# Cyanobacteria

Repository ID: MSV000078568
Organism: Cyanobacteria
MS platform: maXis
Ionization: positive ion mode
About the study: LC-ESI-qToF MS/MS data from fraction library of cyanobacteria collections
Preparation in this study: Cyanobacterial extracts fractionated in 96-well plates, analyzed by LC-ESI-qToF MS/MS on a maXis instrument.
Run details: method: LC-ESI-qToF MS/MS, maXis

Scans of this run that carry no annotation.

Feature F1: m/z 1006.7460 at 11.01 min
{"mzs": [226.949,362.924,702.863,158.963,770.852,498.899,566.892,734.668,427.271,827.729],
 "intensities": [100,32,22,18,16,15,13,11,11,11]}

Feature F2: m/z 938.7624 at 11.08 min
{"mzs": [226.950,158.965,634.878,362.926,294.940,498.911,734.656,263.132,702.875,566.888],
 "intensities": [100,29,26,19,16,15,14,12,12,11]}

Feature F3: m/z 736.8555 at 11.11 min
{"mzs": [226.951,734.662,430.911,362.925,158.960,227.956,566.881,496.568,498.901,390.273],
 "intensities": [100,62,49,29,21,18,16,16,12,11]}

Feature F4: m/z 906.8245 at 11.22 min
{"mzs": [226.981,903.675,575.338,904.673,576.343,362.971,702.952,430.970,661.384,770.957],
 "intensities": [100,53,49,37,33,31,27,26,24,23]}

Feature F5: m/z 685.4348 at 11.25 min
{"mzs": [685.436,226.950],
 "intensities": [100,1]}

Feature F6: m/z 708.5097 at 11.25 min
{"mzs": [495.265,708.509,663.450,551.325,226.949,664.453,607.386,553.330,440.208,439.194],
 "intensities": [100,86,52,51,38,37,25,25,23,22]}

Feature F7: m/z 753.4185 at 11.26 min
{"mzs": [685.433,711.376,709.380,686.434,710.382,712.377,753.428,687.431,713.375,362.925],
 "intensities": [100,49,48,45,28,24,16,14,13,12]}

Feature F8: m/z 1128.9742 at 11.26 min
{"mzs": [466.533,467.537,226.949,468.537,634.881,1128.981,498.896,479.125,158.966,446.881],
 "intensities": [100,39,13,9,5,5,5,4,4,4]}

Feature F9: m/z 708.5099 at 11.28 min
{"mzs": [708.509,495.265,663.449,551.330,664.452,439.203,496.264,226.954,552.330,440.216],
 "intensities": [100,76,54,50,44,31,28,21,21,14]}

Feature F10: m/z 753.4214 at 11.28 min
{"mzs": [685.432,686.435,709.369,711.383,687.436,710.385,753.420,712.378,226.950,685.537],
 "intensities": [100,72,23,13,13,11,10,8,6,5]}

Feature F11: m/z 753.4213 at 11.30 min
{"mzs": [685.538,686.539,687.542,711.486,709.488,710.492,712.488,726.560,693.453,686.610],
 "intensities": [100,50,21,15,14,8,5,5,4,4]}

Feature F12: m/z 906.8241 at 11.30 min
{"mzs": [226.985,903.695,702.969,430.979,575.352,362.978,904.699,770.966,576.352,294.982],
 "intensities": [100,67,41,40,39,37,36,32,29,25]}

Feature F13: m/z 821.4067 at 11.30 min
{"mzs": [685.535,686.545,161.131,687.548,158.985,362.982,226.991,430.965,163.145,492.327],
 "intensities": [100,53,18,17,10,9,8,6,6,5]}

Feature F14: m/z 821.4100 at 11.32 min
{"mzs": [685.539,686.540,226.986,687.539,818.798,819.707,685.654,160.171,362.976,821.398],
 "intensities": [100,92,26,19,15,14,13,12,12,12]}

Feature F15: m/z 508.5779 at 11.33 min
{"mzs": [496.311,301.218,441.353,282.353,505.502,289.228,284.338,254.319,506.604,226.982],
 "intensities": [100,94,94,86,84,82,73,71,71,65]}

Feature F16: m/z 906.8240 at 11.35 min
{"mzs": [226.950,903.560,576.265,904.558,566.884,634.874,362.925,662.305,575.266,661.297],
 "intensities": [100,56,44,38,38,35,33,31,24,21]}

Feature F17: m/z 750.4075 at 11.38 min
{"mzs": [685.432,709.378,226.951,710.385,686.436,711.391,746.863,712.382,522.590,563.354],
 "intensities": [100,68,36,30,29,24,18,17,12,11]}

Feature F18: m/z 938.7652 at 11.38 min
{"mzs": [226.952,362.929,566.891,702.849,430.919,158.963,227.955,634.869,277.138,277.178],
 "intensities": [100,28,23,23,19,17,14,13,12,12]}

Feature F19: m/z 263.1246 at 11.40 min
{"mzs": [263.127,261.132,219.860,206.123,242.870,163.088,223.095,208.766,261.052],
 "intensities": [100,52,9,7,6,6,5,5,5]}

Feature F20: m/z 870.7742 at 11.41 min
{"mzs": [226.954,158.967,430.917,362.926,294.937,685.438,432.923,566.891,498.911,105.078],
 "intensities": [100,29,28,25,16,15,14,14,13,11]}

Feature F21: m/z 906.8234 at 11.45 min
{"mzs": [227.009,635.034,903.799,363.019,159.004,771.048,295.013,466.656,431.027,499.033],
 "intensities": [100,42,29,29,24,24,20,18,17,17]}

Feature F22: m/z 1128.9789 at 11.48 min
{"mzs": [226.980,383.906,992.901,207.118,362.980,855.909,361.313,1126.905,800.857,379.979],
 "intensities": [100,50,47,46,44,41,39,37,36,35]}

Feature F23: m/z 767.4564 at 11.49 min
{"mzs": [226.982,498.967,430.973,158.984,362.974,566.961,634.952,702.956,227.984,499.969],
 "intensities": [100,52,36,33,26,25,19,18,15,10]}

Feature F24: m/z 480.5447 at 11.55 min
{"mzs": [480.547,256.263,228.232,284.295,298.310,478.487,229.214,257.273,159.156,452.445],
 "intensities": [100,12,6,4,3,3,3,3,2,2]}

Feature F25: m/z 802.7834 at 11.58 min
{"mzs": [226.950,430.913,362.923,498.900,734.682,566.884,158.967,146.117,671.206,734.638],
 "intensities": [100,34,33,33,15,14,13,12,12,12]}

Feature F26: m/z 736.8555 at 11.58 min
{"mzs": [226.951,430.911,498.898,734.659,158.963,362.926,242.958,716.720,466.517,495.557],
 "intensities": [100,51,33,29,26,22,13,12,11,11]}

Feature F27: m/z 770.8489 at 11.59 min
{"mzs": [226.976,566.951,498.955,430.960,362.966,634.949,158.980,702.939,499.960,431.965],
 "intensities": [100,67,62,62,54,27,23,16,10,9]}

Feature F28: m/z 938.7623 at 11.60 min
{"mzs": [226.975,362.961,430.960,498.951,566.950,634.945,770.935,702.934,158.978,227.981],
 "intensities": [100,25,24,20,20,15,11,10,10,10]}

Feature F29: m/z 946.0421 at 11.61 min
{"mzs": [226.974,906.905,242.973,503.301,566.954,437.202,811.736,466.678,135.029,942.713],
 "intensities": [100,73,64,59,59,53,53,52,50,50]}

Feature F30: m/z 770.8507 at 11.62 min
{"mzs": [498.957,226.977,430.961,566.951,634.947,362.968,158.982,702.944,499.959,767.550],
 "intensities": [100,96,60,56,45,43,29,26,9,9]}

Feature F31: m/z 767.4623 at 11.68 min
{"mzs": [226.970,498.947,430.959,158.979,566.938,362.961,634.933,702.924,294.964,764.599],
 "intensities": [100,33,26,25,25,24,23,10,9,9]}

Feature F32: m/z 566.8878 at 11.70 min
{"mzs": [226.953,158.965,430.912,362.927,294.940,564.599,466.539,498.923,363.926,478.530],
 "intensities": [100,70,68,66,31,15,13,13,12,12]}

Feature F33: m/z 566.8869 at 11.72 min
{"mzs": [226.982,362.975,158.985,430.970,294.980,525.498,527.499,564.690,90.993,363.979],
 "intensities": [100,94,59,41,24,15,11,9,7,7]}

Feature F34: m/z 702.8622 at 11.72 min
{"mzs": [226.983,430.972,158.985,362.976,498.967,431.971,634.971,566.966,227.986,700.753],
 "intensities": [100,59,48,41,20,15,13,12,9,8]}

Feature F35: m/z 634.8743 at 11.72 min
{"mzs": [226.982,430.972,362.975,158.985,566.961,498.966,631.519,363.980,431.977,294.976],
 "intensities": [100,73,61,54,17,15,15,11,10,9]}

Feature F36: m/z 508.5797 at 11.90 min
{"mzs": [508.578,371.165,441.301,368.920,270.315,397.239,469.325,199.165,441.333,301.207],
 "intensities": [100,18,13,8,7,7,7,7,7,7]}

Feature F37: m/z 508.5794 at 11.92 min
{"mzs": [508.579,226.948,442.299,158.968,469.381,301.211,506.467,439.173,492.549,490.876],
 "intensities": [100,10,9,8,6,5,5,5,5,5]}

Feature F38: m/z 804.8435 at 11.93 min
{"mzs": [226.951,430.918,294.940,498.900,566.897,802.673,362.924,634.871,801.665,704.893],
 "intensities": [100,39,22,22,22,22,18,16,14,12]}

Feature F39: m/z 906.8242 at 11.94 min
{"mzs": [226.948,634.872,430.910,362.919,702.857,158.961,566.892,903.564,770.850,498.896],
 "intensities": [100,36,30,30,23,23,23,19,18,15]}

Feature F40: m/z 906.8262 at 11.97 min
{"mzs": [226.950,362.925,430.910,634.873,294.938,770.852,566.881,498.893,702.860,158.962],
 "intensities": [100,37,36,34,28,21,19,18,17,15]}

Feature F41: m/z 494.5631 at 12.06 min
{"mzs": [226.980,158.985,362.975,242.279,330.724,447.675,90.986,294.975,243.309,448.143],
 "intensities": [100,30,14,14,14,12,10,10,10,9]}

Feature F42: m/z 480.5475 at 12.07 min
{"mzs": [441.350,478.459,439.234,263.171,230.952,478.267,226.972,439.184,305.241,174.205],
 "intensities": [100,94,58,56,55,52,51,50,49,48]}

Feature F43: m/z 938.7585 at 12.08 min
{"mzs": [226.977,430.965,634.968,498.963,158.985,567.964,362.969,735.078,265.132,935.990],
 "intensities": [100,36,24,24,18,13,12,9,9,9]}

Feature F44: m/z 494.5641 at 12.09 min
{"mzs": [226.979,362.969,158.984,256.292,141.182,424.507,476.140,270.313,469.466,449.753],
 "intensities": [100,31,28,10,10,9,9,9,9,8]}

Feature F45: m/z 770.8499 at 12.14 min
{"mzs": [226.981,498.967,430.968,566.958,362.973,634.960,158.983,702.958,431.971,706.719],
 "intensities": [100,89,82,57,53,45,41,19,12,11]}

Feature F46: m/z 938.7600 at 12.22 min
{"mzs": [226.952,702.865,362.925,634.879,770.855,158.966,498.906,148.111,430.908,420.882],
 "intensities": [100,32,25,21,16,15,15,10,10,10]}

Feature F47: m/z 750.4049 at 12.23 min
{"mzs": [709.384,711.383,710.390,226.952,712.390,748.624,747.858,158.965,362.923,634.874],
 "intensities": [100,90,83,46,33,22,20,15,14,13]}

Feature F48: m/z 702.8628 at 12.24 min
{"mzs": [430.964,226.978,158.982,498.962,362.972,431.964,566.954,699.817,315.150,227.977],
 "intensities": [100,94,40,22,19,16,14,8,7,7]}

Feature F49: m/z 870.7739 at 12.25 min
{"mzs": [226.977,430.970,566.958,158.981,498.959,702.951,734.761,634.952,338.137,142.989],
 "intensities": [100,38,28,17,16,15,13,13,10,9]}

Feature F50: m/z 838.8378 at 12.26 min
{"mzs": [226.977,566.953,702.942,770.937,634.947,430.965,362.967,158.983,498.956,703.945],
 "intensities": [100,49,49,29,26,20,19,19,15,7]}

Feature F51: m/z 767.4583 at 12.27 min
{"mzs": [226.978,430.963,498.957,362.967,634.952,566.953,158.982,499.963,702.940,511.283],
 "intensities": [100,83,70,41,34,29,26,19,15,11]}

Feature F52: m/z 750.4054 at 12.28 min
{"mzs": [709.379,710.386,711.379,712.382,713.385,750.407,693.350,226.952,447.903,746.843],
 "intensities": [100,51,47,21,4,4,4,3,2,2]}

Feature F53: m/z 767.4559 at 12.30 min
{"mzs": [226.952,158.963,362.922,498.905,430.913,566.886,702.869,765.501,767.458,634.875],
 "intensities": [100,40,38,32,30,23,21,21,19,15]}

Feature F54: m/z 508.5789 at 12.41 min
{"mzs": [226.976,256.320,254.309,506.616,443.921,505.584,284.326,371.206,503.555,503.931],
 "intensities": [100,77,67,67,63,63,59,55,55,52]}

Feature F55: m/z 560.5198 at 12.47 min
{"mzs": [558.554,560.518,226.950,379.274,553.441,158.964,288.912,438.176,275.248,348.327],
 "intensities": [100,34,30,13,13,13,13,13,12,12]}

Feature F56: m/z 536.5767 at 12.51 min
{"mzs": [536.577,492.540,435.851,482.520,230.928,282.279,435.266,158.962,284.292,468.981],
 "intensities": [100,11,10,10,9,9,9,8,8,8]}

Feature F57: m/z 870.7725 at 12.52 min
{"mzs": [226.951,430.912,158.963,362.927,634.873,566.889,227.951,159.967,498.892,702.858],
 "intensities": [100,44,26,25,18,14,12,12,12,11]}
